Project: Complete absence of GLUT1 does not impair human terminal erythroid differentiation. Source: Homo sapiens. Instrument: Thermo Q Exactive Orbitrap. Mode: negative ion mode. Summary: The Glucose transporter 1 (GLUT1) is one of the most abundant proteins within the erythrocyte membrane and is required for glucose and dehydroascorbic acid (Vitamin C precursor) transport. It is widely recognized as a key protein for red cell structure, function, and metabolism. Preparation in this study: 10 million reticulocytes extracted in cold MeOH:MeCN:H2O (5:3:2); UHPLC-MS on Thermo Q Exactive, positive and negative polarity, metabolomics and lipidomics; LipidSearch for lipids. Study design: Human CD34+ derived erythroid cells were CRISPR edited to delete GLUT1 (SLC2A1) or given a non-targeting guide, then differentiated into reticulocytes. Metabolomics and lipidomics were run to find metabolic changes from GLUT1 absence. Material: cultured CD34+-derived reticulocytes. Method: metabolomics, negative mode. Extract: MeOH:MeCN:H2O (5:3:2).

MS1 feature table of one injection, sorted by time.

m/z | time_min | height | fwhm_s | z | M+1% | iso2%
218.949 | 4.06 | 1.2e4 | 12 | - | - | -
152.977 | 4.06 | 9.3e3 | 16 | - | - | -
296.919 | 4.06 | 8.9e3 | 9 | - | - | -
350.870 | 4.06 | 6.3e3 | 10 | - | - | -
458.910 | 4.06 | 6.0e3 | 6 | - | - | -
440.860 | 4.06 | 5.5e3 | 5 | - | - | -
362.891 | 4.06 | 5.4e3 | 7 | - | - | -
202.952 | 4.06 | 4.6e3 | 9 | - | - | -
482.871 | 4.06 | 4.5e3 | 7 | - | - | -
236.861 | 4.06 | 4.4e3 | 13 | - | - | -
140.977 | 4.06 | 4.4e3 | 9 | - | - | -
258.942 | 4.06 | 4.3e3 | 8 | - | - | -
331.000 | 4.06 | 4.1e3 | 7 | - | - | -
354.904 | 4.06 | 3.7e3 | 8 | - | - | -
330.917 | 4.06 | 3.6e3 | 7 | - | - | -
291.007 | 4.06 | 3.4e3 | 10 | - | - | -
198.936 | 4.06 | 3.3e3 | 7 | - | - | -
249.956 | 4.06 | 3.1e3 | 7 | - | - | -
450.922 | 4.06 | 2.7e3 | 4 | - | - | -
233.969 | 4.06 | 1.9e3 | 4 | - | - | -
328.984 | 4.07 | 1.4e4 | 9 | - | - | -
128.003 | 4.07 | 6.2e3 | 11 | - | - | -
156.954 | 4.07 | 5.6e3 | 9 | - | - | -
178.978 | 4.07 | 5.5e3 | 12 | - | - | -
392.881 | 4.07 | 5.5e3 | 9 | - | - | -
194.988 | 4.07 | 4.8e3 | 6 | - | - | -
420.933 | 4.07 | 4.0e3 | 9 | - | - | -
410.987 | 4.07 | 3.9e3 | 6 | - | - | -
288.901 | 4.07 | 3.7e3 | 8 | - | - | -
444.894 | 4.07 | 3.6e3 | 7 | - | - | -
222.915 | 4.07 | 3.6e3 | 13 | - | - | -
312.893 | 4.07 | 3.4e3 | 9 | - | - | -
350.945 | 4.07 | 2.8e3 | 9 | - | - | -
412.901 | 4.07 | 2.1e3 | 6 | - | - | -
260.937 | 4.07 | 1.9e3 | 7 | - | - | -
354.860 | 4.07 | 1.9e3 | 4 | - | - | -
234.924 | 4.07 | 1.7e3 | 8 | - | - | -
129.974 | 4.08 | 6.3e3 | 12 | - | - | -
474.941 | 4.08 | 3.5e3 | 9 | - | - | -
248.997 | 4.08 | 3.5e3 | 7 | - | - | -
254.926 | 4.08 | 2.8e3 | 10 | - | - | -
91.028 | 4.08 | 2.8e3 | 5 | - | - | -
300.953 | 4.09 | 4.8e3 | 9 | - | - | -
113.988 | 4.09 | 3.3e3 | 9 | - | - | -
240.881 | 4.09 | 2.4e3 | 6 | - | - | -
106.040 | 4.10 | 1.7e4 | 18 | - | - | -
344.856 | 4.10 | 2.7e3 | 4 | - | - | -
180.889 | 4.10 | 2.2e3 | 26 | - | - | -
351.203 | 4.10 | 2.1e3 | 33 | - | - | -
118.925 | 4.10 | 1.4e4 | 6 | - | - | -
181.946 | 4.10 | 2.8e3 | 7 | - | - | -
293.176 | 4.10 | 2.4e3 | 14 | - | - | -
234.981 | 4.10 | 2.0e3 | 6 | - | - | -
78.957 | 4.11 | 2.8e4 | 5 | - | - | -
177.982 | 4.11 | 2.2e3 | 4 | - | - | -
155.946 | 4.12 | 2.2e3 | 19 | - | - | -
276.943 | 4.14 | 2.9e3 | 14 | - | - | -
115.002 | 4.14 | 2.5e3 | 3 | - | - | -
220.936 | 4.14 | 1.9e3 | 24 | - | - | -
317.890 | 4.14 | 1.7e3 | 5 | - | - | -
139.002 | 4.16 | 1.5e3 | 6 | - | - | -
449.043 | 4.16 | 2.3e3 | 34 | - | - | -
186.063 | 4.16 | 1.7e3 | 7 | - | - | -
91.020 | 4.17 | 1.4e4 | 36 | - | - | -
217.853 | 4.17 | 2.3e3 | 8 | - | - | -
198.936 | 4.17 | 1.8e3 | 8 | - | - | -
153.091 | 4.17 | 1.8e3 | 4 | - | - | -
683.172 | 4.18 | 2.1e3 | 8 | - | - | -
184.985 | 4.18 | 2.1e3 | 11 | - | - | -
163.022 | 4.18 | 1.8e3 | 8 | - | - | -
326.966 | 4.18 | 1.8e3 | 7 | - | - | -
144.065 | 4.18 | 1.6e3 | 5 | - | - | -
96.921 | 4.18 | 1.4e3 | 5 | - | - | -
150.008 | 4.18 | 1.3e3 | 6 | - | - | -
655.159 | 4.19 | 2.4e3 | 51 | - | - | -
241.062 | 4.19 | 1.8e3 | 5 | - | - | -
118.925 | 4.20 | 8.5e3 | 2 | - | - | -
171.065 | 4.20 | 2.3e3 | 10 | - | - | -
123.055 | 4.20 | 2.1e3 | 9 | - | - | -
231.021 | 4.20 | 1.9e3 | 9 | - | - | -
74.989 | 4.20 | 1.7e3 | 15 | - | - | -
522.082 | 4.20 | 1.6e3 | 7 | - | - | -
278.903 | 4.20 | 1.2e3 | 3 | - | - | -
116.971 | 4.21 | 2.2e4 | 3 | - | - | -
78.957 | 4.21 | 1.9e4 | 2 | - | - | -
91.029 | 4.22 | 2.7e3 | 4 | - | - | -
377.004 | 4.22 | 1.5e3 | 7 | - | - | -
298.047 | 4.22 | 1.8e3 | 4 | - | - | -
168.972 | 4.22 | 1.5e3 | 7 | - | - | -
216.054 | 4.23 | 2.2e3 | 3 | - | - | -
205.973 | 4.23 | 1.8e3 | 6 | - | - | -
253.866 | 4.23 | 1.6e3 | 5 | - | - | -
156.894 | 4.24 | 1.6e4 | 3 | - | - | -
244.897 | 4.24 | 2.0e3 | 9 | - | - | -
197.957 | 4.24 | 1.9e3 | 8 | - | - | -
112.003 | 4.24 | 1.8e3 | 7 | - | - | -
260.975 | 4.24 | 1.5e3 | 3 | - | - | -
115.075 | 4.25 | 1.8e4 | 9 | - | - | -
99.924 | 4.25 | 7.8e3 | 15 | - | - | -
149.060 | 4.25 | 2.0e3 | 13 | - | - | -
